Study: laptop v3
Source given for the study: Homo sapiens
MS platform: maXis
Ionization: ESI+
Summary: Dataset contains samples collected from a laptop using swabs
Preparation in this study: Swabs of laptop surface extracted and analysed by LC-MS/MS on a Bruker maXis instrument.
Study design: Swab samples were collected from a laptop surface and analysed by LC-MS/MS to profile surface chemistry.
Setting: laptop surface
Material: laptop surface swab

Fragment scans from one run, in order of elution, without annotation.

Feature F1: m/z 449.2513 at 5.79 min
137.0950 76
158.0709 73
183.0568 84
197.1014 70
199.0912 67
208.1677 66
211.0638 69
211.1360 66
238.0996 69
249.1414 80
277.1817 74
295.1415 66
337.1570 100
339.1080 70
339.2105 76
345.1322 70
389.2619 91
447.2599 94

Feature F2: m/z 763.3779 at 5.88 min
125.0974 5
146.9807 8
203.0435 5
209.1098 3
221.0547 6
227.1242 4
321.1429 28
322.1472 7
365.1353 15
366.1414 5
419.2339 3
421.2332 100
422.2328 20
423.2340 5
424.2418 5
761.4446 4

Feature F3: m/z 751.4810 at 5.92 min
149.0941 7
151.1072 8
163.0751 9
171.0986 8
184.0741 14
278.2061 7
291.1953 10
344.2321 7
365.1382 22
366.1407 7
405.2573 8
408.3072 7
411.2264 7
561.3419 7
591.3320 8
749.4384 16
749.4888 18
751.4823 100

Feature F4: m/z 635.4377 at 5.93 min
105.0690 10
121.0663 9
124.9957 7
125.0601 8
143.0906 8
184.0712 14
190.0996 8
292.2064 8
324.1617 9
365.1354 100
366.1360 37
367.1479 8
377.1227 8
455.3783 14
536.3284 8
633.3609 17
633.3958 14
635.4393 11

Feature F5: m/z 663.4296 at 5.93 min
163.1103 2
171.1019 3
184.0715 3
199.0622 3
227.1278 6
241.1162 2
245.1416 2
313.2774 3
317.2122 3
323.1460 4
365.1354 31
365.1832 2
366.1372 9
438.2290 2
463.2528 3
464.2631 2
661.4427 2
663.4285 100

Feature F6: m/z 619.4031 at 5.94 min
189.1275 2
191.1122 2
227.1362 2
265.1367 1
279.1819 1
317.2122 3
321.2382 4
365.1379 2
366.1365 2
393.1954 2
419.2206 2
443.3011 1
582.8761 2
585.3559 2
616.3843 2
616.4174 3
617.4180 5
619.4050 100

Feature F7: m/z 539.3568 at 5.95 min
47.9759 18
137.0603 19
165.0872 20
171.0957 22
187.1447 18
217.1917 19
227.1195 47
240.1200 19
242.2074 21
267.1966 18
277.2185 19
283.2767 19
292.1298 18
351.2622 34
445.2709 27
536.3298 25
537.3325 59
539.3513 100

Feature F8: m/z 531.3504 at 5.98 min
107.0847 2
171.0952 2
190.0228 2
209.1158 2
227.1273 5
251.0505 2
279.1536 2
321.2006 2
331.1705 4
371.2435 2
375.1905 2
387.2472 2
396.4274 2
415.2820 6
457.2887 2
513.3355 2
529.3490 9
531.3507 100

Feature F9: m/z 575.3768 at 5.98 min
191.1070 3
205.0782 3
227.1356 4
239.0951 3
246.1691 2
321.2514 2
322.2313 3
331.1895 5
335.1945 4
365.1355 3
367.2278 3
375.1945 3
391.2029 2
489.4709 3
556.3652 3
573.3454 5
573.4046 6
575.3771 100

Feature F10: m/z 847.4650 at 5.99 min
207.1364 11
227.1273 14
243.0796 12
339.1561 12
365.1389 14
395.0587 13
403.2682 19
429.1871 12
430.1653 13
467.2535 12
509.3829 24
551.2866 13
591.2317 38
643.4467 13
659.3661 20
845.4467 21
845.5362 15
847.4615 100

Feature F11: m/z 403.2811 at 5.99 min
95.0735 13
105.0351 11
109.0652 12
121.0983 12
131.0882 11
151.0798 11
152.0718 11
155.0805 10
167.1683 13
202.0484 13
232.1333 11
243.1646 11
307.2191 10
331.2237 11
362.1603 11
375.8224 14
385.2775 16
403.2817 100

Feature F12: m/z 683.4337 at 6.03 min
57.9030 3
133.1008 4
142.0629 4
171.1084 4
184.0722 5
193.1213 3
214.1403 4
232.0985 3
317.1510 3
381.2425 4
419.2275 3
493.3592 4
494.3274 3
597.3243 9
637.3524 3
680.4128 8
681.4233 6
683.4346 100

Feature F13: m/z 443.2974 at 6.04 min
55.0815 15
109.0985 16
115.0788 16
121.1027 15
145.0981 26
149.1314 16
155.1127 17
157.1077 17
171.8515 15
189.1221 16
198.1249 17
199.1534 15
205.1666 18
220.9707 15
257.2318 16
311.0541 17
441.3192 48
443.2974 100

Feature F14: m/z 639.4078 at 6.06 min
124.9991 5
156.0780 8
184.0742 50
187.1164 5
197.1352 5
271.1605 6
281.1956 5
287.1501 7
291.1519 5
301.1445 5
341.2017 6
365.1332 48
366.1432 5
553.2973 7
607.8820 6
636.4199 5
637.4163 5
639.4060 100

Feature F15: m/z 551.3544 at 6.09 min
111.0391 4
127.0382 3
155.0637 3
157.0429 3
165.9058 2
171.0651 4
174.0716 2
188.0721 3
227.0591 3
287.1502 3
291.1972 3
425.2299 2
465.2431 10
466.2569 4
519.3339 3
548.3505 5
549.3620 3
551.3560 100

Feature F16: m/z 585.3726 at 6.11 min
100.9230 3
107.0850 4
161.1308 5
163.1411 4
178.1696 4
183.1029 3
245.1812 4
309.1911 5
319.2210 6
333.2060 3
365.1416 3
519.3374 6
519.8696 3
529.3676 4
582.3167 5
583.3575 7
583.4628 4
585.3696 100

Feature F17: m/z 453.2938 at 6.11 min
96.0863 3
133.0666 3
165.1844 4
173.1023 3
197.0847 3
206.0876 4
297.2534 4
333.2030 3
345.2389 3
397.6874 3
416.2506 4
424.2727 4
435.3120 4
450.3508 5
451.2629 7
451.2987 4
451.3417 5
453.2933 100

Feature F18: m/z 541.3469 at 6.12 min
102.0726 2
123.1176 2
133.1039 2
177.1228 2
225.1073 2
261.1117 3
267.1582 2
287.1959 2
319.2385 2
337.2789 2
351.2555 2
357.3030 2
403.2362 2
439.4330 2
538.3475 3
538.3822 2
539.3506 10
541.3450 100

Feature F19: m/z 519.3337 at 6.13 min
125.0928 4
136.0867 2
188.8050 1
193.1162 1
225.1136 1
227.1303 2
228.1343 1
245.1336 2
246.1442 1
265.0947 2
319.2223 2
446.8712 1
481.3510 3
516.3218 1
516.3801 3
516.5925 2
517.3875 15
519.3327 100

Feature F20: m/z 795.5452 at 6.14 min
135.0827 3
165.1014 3
184.0743 3
255.1736 2
285.1339 2
427.2350 2
435.7768 2
480.1064 2
499.3273 2
614.4142 2
749.5002 2
773.5001 2
791.5441 2
792.4901 4
793.4468 2
793.4678 3
793.5171 2
795.5441 100

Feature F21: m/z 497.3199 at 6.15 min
68.0557 1
119.0838 2
133.0844 1
155.1056 1
177.1122 2
189.1084 1
217.1492 2
227.1227 1
245.1458 2
327.6688 1
375.1982 1
378.2057 1
471.2853 1
494.3254 1
495.2579 2
495.2869 2
495.3248 3
497.3198 100

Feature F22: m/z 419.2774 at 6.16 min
63.8956 6
96.0882 6
114.9530 7
125.0556 6
142.0730 12
151.0828 7
160.0850 8
171.0640 7
179.0998 6
183.0948 6
226.1526 6
231.0742 7
241.0793 6
290.1621 6
293.1411 11
367.2640 7
397.2038 7
419.2765 100

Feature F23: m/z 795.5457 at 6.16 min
128.0418 1
133.0718 2
145.1086 2
154.0965 2
189.0854 1
190.1297 2
227.1255 2
229.1438 1
253.1543 2
374.2706 2
410.2078 1
455.2707 2
459.2796 2
648.3210 2
792.3992 2
793.4699 2
793.5118 3
795.5433 100

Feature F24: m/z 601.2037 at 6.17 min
105.0331 5
149.0623 7
157.0235 6
163.0750 4
221.1153 6
233.0783 39
261.1106 6
331.1800 5
381.0949 27
382.0999 15
409.1223 5
421.1309 5
479.1682 26
480.1630 10
481.1738 4
599.3593 7
599.4252 5
601.2034 100

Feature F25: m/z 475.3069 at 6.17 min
133.0900 1
135.1178 1
147.1202 2
207.1363 1
209.0667 1
261.1113 1
317.2108 2
327.0712 1
346.7264 1
420.1783 1
429.3331 1
441.6611 1
449.0886 1
457.3005 2
472.2924 2
472.3532 2
473.3507 5
475.3063 100

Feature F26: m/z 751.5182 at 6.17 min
45.0363 1
113.0633 1
177.0829 1
177.1173 1
179.1074 1
220.0993 1
335.2054 2
363.2506 1
439.2211 2
513.3069 1
560.3146 1
641.3623 2
707.4094 1
717.4736 2
748.4525 1
749.1292 1
749.4496 5
751.5173 100

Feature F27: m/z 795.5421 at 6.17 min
111.0753 2
163.1119 1
184.0735 2
237.1556 1
239.0795 1
303.1650 2
357.2198 1
398.8803 1
435.2189 2
447.2594 1
607.3370 2
732.3690 2
791.4529 1
792.4430 1
793.4783 4
793.5161 2
793.6292 1
795.5414 100

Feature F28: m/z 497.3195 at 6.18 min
141.0556 2
161.1306 2
166.8007 2
177.0485 2
189.1574 2
217.1886 2
232.7363 2
304.1803 2
342.2287 2
349.1409 2
366.1860 2
375.1940 2
479.3667 3
482.2911 2
494.8159 2
495.3324 6
495.3760 2
497.3200 100

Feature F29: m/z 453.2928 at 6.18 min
133.0824 1
149.1312 1
155.0754 1
155.1001 1
161.0549 2
163.1486 2
175.1502 2
177.1041 2
221.1833 1
229.1736 1
289.2243 1
298.2516 1
315.1883 1
430.2689 2
432.1931 2
450.7865 2
451.3099 1
453.2928 100

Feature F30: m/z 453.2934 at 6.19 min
133.0841 2
161.1331 1
164.0769 1
165.1637 1
167.1039 2
175.1145 1
245.2182 1
289.8705 1
376.2115 1
384.4244 1
412.2557 2
440.7882 1
448.0399 2
450.2593 2
450.2935 3
450.7841 1
451.2898 2
453.2927 100

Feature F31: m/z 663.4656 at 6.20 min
111.0868 1
119.0871 2
123.0755 1
124.0781 1
135.1148 2
155.0700 1
156.0972 1
157.0975 1
180.0695 1
184.0746 2
319.2255 1
365.1353 3
467.3047 1
475.3250 1
483.3922 1
493.3225 1
661.4321 2
663.4647 100

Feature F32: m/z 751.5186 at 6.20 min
54.0679 1
110.1017 2
173.0942 2
184.0715 2
227.1294 1
296.1776 1
333.3111 1
393.2306 1
409.2645 1
437.2196 1
455.2236 1
567.3756 1
576.5466 1
663.4658 1
710.5308 1
749.3577 1
749.4563 3
751.5164 100

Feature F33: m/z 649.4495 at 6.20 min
104.1037 1
145.0936 1
193.1242 1
215.0167 1
269.1926 2
271.2027 1
293.1364 2
321.1860 1
337.1045 1
354.1560 1
378.2390 1
416.1690 1
461.2625 2
581.3568 1
587.3151 2
646.4322 3
647.4030 4
649.4498 100

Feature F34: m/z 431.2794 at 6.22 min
119.0847 3
138.0442 2
157.1024 3
171.1221 2
175.1460 2
225.2472 2
233.2249 2
271.2005 4
301.2568 2
319.2289 2
389.3130 2
394.3748 2
411.3871 2
411.3936 3
428.2929 2
429.2575 4
429.3232 12
431.2785 100

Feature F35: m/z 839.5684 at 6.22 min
84.9340 1
107.0822 1
152.1059 1
161.0943 1
169.1082 1
185.0867 1
187.1129 1
215.1479 1
345.2283 1
410.2716 1
493.2761 1
493.3845 1
577.3535 1
601.3190 1
835.5025 1
836.5477 2
837.4990 1
839.5684 100

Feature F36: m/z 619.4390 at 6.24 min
135.0795 1
145.1005 1
193.1604 1
267.1270 1
267.2032 1
287.1486 1
313.2254 1
319.2167 1
344.3575 1
429.2347 1
451.2702 1
463.3290 1
519.3301 1
545.4894 1
601.3783 1
603.3818 1
617.4028 3
619.4380 100

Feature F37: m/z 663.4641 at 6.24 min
147.1203 1
172.1069 1
184.0733 3
193.1182 1
221.1599 1
229.1485 1
287.1596 1
341.2582 1
365.1335 1
366.1288 1
384.7641 1
391.2397 1
503.2524 1
660.3876 1
660.4788 1
661.4019 2
661.4429 2
663.4650 100

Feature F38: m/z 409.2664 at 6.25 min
91.0569 5
147.1088 5
153.0443 6
155.0136 5
171.0781 5
192.1420 8
194.1260 5
199.1449 8
227.1315 5
228.1906 6
235.2459 5
272.2387 6
293.9987 5
393.3546 6
394.2986 5
406.7436 7
407.2713 6
409.2649 100

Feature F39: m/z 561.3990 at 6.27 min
77.0467 15
154.0893 14
175.1359 14
183.1246 15
191.0990 20
201.1057 18
203.1439 15
235.1333 16
267.1548 20
317.1689 19
333.2082 15
335.1859 14
356.2892 16
377.2234 16
519.8293 15
547.3618 15
559.3518 31
561.3953 100

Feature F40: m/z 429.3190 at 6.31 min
82.0976 2
95.0444 2
107.0973 2
117.0775 2
133.0696 2
147.1160 2
159.1203 3
173.1048 2
188.0516 2
193.1240 2
198.7970 2
209.1186 2
278.9394 2
297.1676 2
313.2808 2
342.0146 2
401.4074 2
429.3188 100

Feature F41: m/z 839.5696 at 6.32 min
175.1225 2
187.0794 2
231.1436 2
238.1183 2
251.1229 3
278.2126 3
303.2276 2
406.2504 3
427.3088 2
453.2395 2
456.2427 2
564.3891 2
709.4240 2
778.2019 2
836.5181 5
837.4988 4
837.5349 4
839.5697 100

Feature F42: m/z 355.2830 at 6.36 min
87.9176 6
123.1131 7
143.0869 8
166.0980 7
173.1310 10
177.1466 6
180.7936 7
182.9522 6
195.1469 8
216.1147 7
223.0624 10
227.0626 7
233.2374 7
262.7624 8
277.2186 8
292.1979 9
353.2701 6
355.2809 100

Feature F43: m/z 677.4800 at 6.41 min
133.1066 7
151.0789 7
184.0764 12
227.1322 11
229.1259 9
318.1753 7
337.1118 10
365.1327 8
376.2464 12
377.2424 7
379.2703 8
409.1749 11
489.3225 9
493.3326 8
516.4572 7
622.2368 8
675.4416 19
677.4802 100

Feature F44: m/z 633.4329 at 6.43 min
187.8172 6
237.9435 6
252.1418 6
254.1563 6
270.2117 6
295.1932 7
317.1747 17
333.1681 6
337.1029 7
347.1638 6
395.1655 6
432.2945 6
467.4169 7
515.2961 7
575.4109 9
591.3511 9
631.4136 15
633.4321 100

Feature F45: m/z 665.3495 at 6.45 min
107.0520 4
119.0853 6
150.1018 3
161.0904 4
171.1024 4
179.1450 4
237.1221 4
251.1450 4
275.2159 4
319.1813 4
325.1914 5
349.1920 4
355.2964 4
662.4088 4
663.2796 6
663.4643 100
663.7072 6
665.3491 48

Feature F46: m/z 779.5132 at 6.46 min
48.9838 12
62.9739 12
121.1017 17
197.1492 11
227.1794 12
249.1418 17
267.1447 12
281.1956 12
293.2286 18
321.2326 14
328.1672 11
355.2912 18
775.5212 18
776.4463 17
776.5403 13
777.4513 19
777.4833 21
779.5067 100

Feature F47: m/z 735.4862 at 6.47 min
65.9672 5
107.0873 5
118.0801 5
159.1139 5
195.1080 7
249.1502 6
281.3256 5
335.1726 6
355.2774 9
417.2125 6
418.2347 6
507.2794 11
549.3965 7
715.4830 5
732.4538 5
733.4377 14
733.4800 8
735.4846 100

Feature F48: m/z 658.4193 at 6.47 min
125.0934 14
133.1061 15
167.1083 10
195.1441 14
227.1274 11
277.2180 14
311.2569 12
331.1947 10
355.2780 20
366.1436 18
387.2348 13
483.3611 11
579.4296 11
600.2560 12
641.4388 18
655.4482 17
656.4437 11
658.4158 100

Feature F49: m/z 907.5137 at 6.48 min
113.0591 22
137.0952 32
248.1290 19
283.0169 100
358.2732 19
365.2085 28
369.1911 20
496.7430 21
629.4661 25
630.4683 25
644.4635 20
647.4833 96
648.4866 42
789.3969 20
903.5065 22
904.5335 20
905.5334 37
907.5153 57

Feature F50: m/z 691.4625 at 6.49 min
112.1225 4
119.0862 6
145.1016 8
147.1109 5
171.1003 5
184.0721 6
227.1238 5
252.2243 4
291.2440 4
403.2558 5
463.2561 5
464.2396 5
603.4192 6
640.4226 5
675.4149 5
676.4413 5
689.4313 9
691.4614 100

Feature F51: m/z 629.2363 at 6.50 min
107.0845 23
162.1397 14
165.8548 16
177.0875 23
261.1080 60
267.1581 30
282.2106 14
303.2316 16
311.2547 21
312.2633 15
313.2314 15
317.1773 26
387.2688 14
409.1273 54
626.4107 19
627.0576 16
627.3933 43
629.2353 100

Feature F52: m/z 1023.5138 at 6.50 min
110.0353 22
421.3336 17
469.3067 20
517.3617 16
547.3541 19
593.4137 16
599.3524 17
625.3242 16
647.4109 16
803.5170 18
820.7375 17
995.1537 16
1019.5896 19
1020.5865 19
1020.6759 17
1021.5453 25
1021.6355 19
1023.5236 100

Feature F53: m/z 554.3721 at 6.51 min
111.9773 5
113.0784 5
123.1177 5
137.0931 5
141.0536 5
173.0999 8
211.1424 6
265.1404 7
269.1117 6
301.1438 7
361.2798 5
538.3645 6
545.2905 5
548.3175 5
551.3337 18
552.3413 8
552.4249 8
554.3737 100

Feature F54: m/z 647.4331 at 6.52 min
95.0852 4
107.0876 5
135.1189 4
147.1205 4
184.0744 5
185.1009 3
281.1950 4
367.2797 4
432.9344 3
439.3043 3
440.3260 3
531.3397 4
614.3973 4
614.8973 3
631.4325 5
644.3940 4
645.4205 9
647.4332 100

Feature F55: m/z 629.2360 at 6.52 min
119.0850 13
128.0037 10
145.1001 14
163.0760 11
261.1098 56
317.1762 19
318.1687 14
363.2780 10
389.2496 10
409.1244 16
410.1303 11
499.3487 13
507.1929 17
508.2435 14
592.3846 21
625.4154 13
627.4220 19
629.2343 100

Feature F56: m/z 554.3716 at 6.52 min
113.1397 3
135.1143 4
155.1319 4
172.1098 3
209.1161 3
245.1379 3
279.2285 3
303.1900 4
317.2103 3
319.1493 4
321.2276 3
345.2330 3
445.3891 3
517.8049 3
537.3865 3
551.3461 10
552.3401 8
554.3715 100

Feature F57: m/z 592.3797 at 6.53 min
108.0544 4
125.0981 4
171.1003 4
193.1109 4
211.1620 4
267.1613 5
337.1041 5
338.1064 5
349.2346 4
366.2706 4
434.2428 4
529.4118 4
551.3322 15
551.4097 5
552.3412 14
589.3818 14
590.3929 10
592.3796 100

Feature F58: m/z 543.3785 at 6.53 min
101.0330 43
125.0981 46
186.1294 48
215.1426 69
227.1252 52
245.1338 100
255.1601 50
291.2134 44
307.1673 44
332.9925 50
389.2487 65
390.2512 60
428.2513 42
435.2655 48
435.2933 48
435.7440 45
447.2969 49
541.3153 70

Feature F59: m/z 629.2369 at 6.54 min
149.1314 12
160.1201 10
261.1100 61
262.1113 15
267.1598 12
317.1727 8
345.2058 8
361.2377 8
388.2400 30
389.2454 8
409.1271 41
410.1299 16
507.1946 22
508.2067 11
571.3595 8
592.3846 13
627.4222 11
629.2366 100

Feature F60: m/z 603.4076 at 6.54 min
99.0956 3
105.0324 3
109.0964 4
163.0807 4
207.0249 3
274.1252 3
317.1699 3
333.1645 4
347.2713 3
355.2814 3
375.2028 3
381.1065 3
381.3197 3
388.2541 4
570.3645 10
570.8807 7
601.3842 10
603.4064 100

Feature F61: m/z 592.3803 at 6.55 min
121.1027 7
225.1640 7
269.1472 7
307.2052 10
311.0999 7
311.2513 12
403.3541 7
451.2660 7
493.2792 7
551.3249 32
552.3256 9
553.3477 18
589.3580 12
589.3939 16
590.3002 8
590.3677 9
590.4355 8
592.3797 100

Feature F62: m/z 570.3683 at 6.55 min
131.0609 3
147.0456 3
153.0936 3
183.1029 3
248.0978 3
321.1899 3
345.1217 3
363.1779 3
387.1001 3
401.2433 3
411.2475 3
468.3589 3
566.5076 3
567.3544 7
567.3713 5
568.3118 4
568.3582 7
570.3664 100

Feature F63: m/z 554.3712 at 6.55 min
121.0611 5
121.1014 5
149.1387 6
153.0960 5
164.1510 5
185.1048 5
190.0831 5
193.1245 5
227.1360 5
241.2306 5
303.2094 6
307.1530 5
411.3684 5
545.8843 5
551.3408 9
551.4579 9
552.3261 12
554.3722 100

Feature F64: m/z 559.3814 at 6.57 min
128.0643 4
133.1085 4
143.0782 4
153.1207 4
226.1168 4
293.2049 4
307.1977 5
325.8035 4
331.1786 5
367.2195 4
456.5191 4
485.3183 4
498.3489 4
527.3682 4
543.3786 6
557.3239 5
557.3842 4
559.3813 100

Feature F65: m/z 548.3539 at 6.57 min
171.0990 2
207.0936 3
219.1318 2
249.1513 2
261.1091 3
267.1773 3
277.2141 3
309.1594 3
315.2356 3
337.1123 3
351.2624 2
487.2959 3
530.3450 4
545.3512 11
545.4354 3
546.3525 10
546.3882 6
548.3553 100

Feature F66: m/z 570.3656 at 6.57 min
133.0879 5
149.0999 6
155.1152 6
165.0975 6
201.1704 5
215.1745 5
267.1610 6
291.1724 5
299.2727 5
346.7195 6
359.2348 5
361.2264 5
521.3033 5
551.7772 6
567.3511 9
567.3998 11
568.3712 11
570.3677 100

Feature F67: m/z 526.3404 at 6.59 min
97.0986 2
109.0279 2
111.1266 2
117.0754 2
139.1221 2
171.1043 3
201.1609 2
225.1549 2
227.1250 2
231.1376 2
233.1103 5
319.2008 3
319.2293 3
491.3951 3
503.7654 2
524.3293 3
524.3593 2
526.3397 100

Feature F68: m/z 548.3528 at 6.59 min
109.1005 8
137.0961 4
223.1366 6
243.0312 4
251.1227 6
257.1041 4
261.1107 8
268.1270 4
277.2003 4
279.1544 6
291.2129 4
293.2024 7
320.1750 5
338.1314 4
545.3469 22
545.4000 5
546.3542 11
548.3543 100

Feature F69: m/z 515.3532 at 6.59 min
107.0849 7
109.1026 7
119.0870 7
199.1448 7
202.1727 7
212.1777 7
217.0896 7
227.1323 7
247.2218 8
287.1414 13
327.2477 7
335.2709 7
350.0149 7
385.2868 7
453.3591 7
513.2172 7
513.3463 36
515.3551 100

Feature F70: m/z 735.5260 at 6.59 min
109.1017 5
198.0744 3
204.8021 3
212.1024 3
233.0764 3
251.1203 4
267.1109 4
283.1280 3
293.1380 3
333.1263 3
491.3344 5
717.4428 4
720.5148 3
732.4456 6
732.5004 4
733.4272 5
733.4719 10
735.5196 100

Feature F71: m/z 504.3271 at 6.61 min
145.1062 3
163.1513 2
187.1502 2
191.1070 2
193.0913 2
193.1153 2
233.1152 5
293.2056 3
295.2103 2
342.2317 2
373.2211 2
491.3600 2
501.3161 3
501.3531 2
501.4920 2
502.3241 2
502.3832 4
504.3290 100

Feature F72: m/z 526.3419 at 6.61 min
95.0851 5
109.1006 5
137.0975 5
159.1179 8
209.1184 5
209.1590 6
261.1147 5
267.1577 6
295.1624 5
330.2655 5
351.2623 5
366.2206 6
432.9876 5
471.3181 5
482.3222 6
523.3331 7
524.3202 8
526.3392 100

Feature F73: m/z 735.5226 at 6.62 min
171.0994 3
201.0576 3
211.0952 4
267.2097 3
337.2144 3
419.2499 3
423.2330 4
433.2284 4
507.3623 4
543.3599 3
547.3583 8
548.3635 4
563.3640 4
717.4612 3
731.4424 4
732.4543 3
733.4523 11
735.5239 100

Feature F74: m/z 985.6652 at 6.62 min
111.0386 7
119.0849 7
171.1067 7
176.1133 7
213.1259 7
231.1454 8
237.1498 10
243.8286 8
293.2185 8
397.1971 7
547.3580 8
655.4285 8
863.4321 8
982.5634 12
983.5738 10
983.6508 9
983.7071 9
985.6647 100
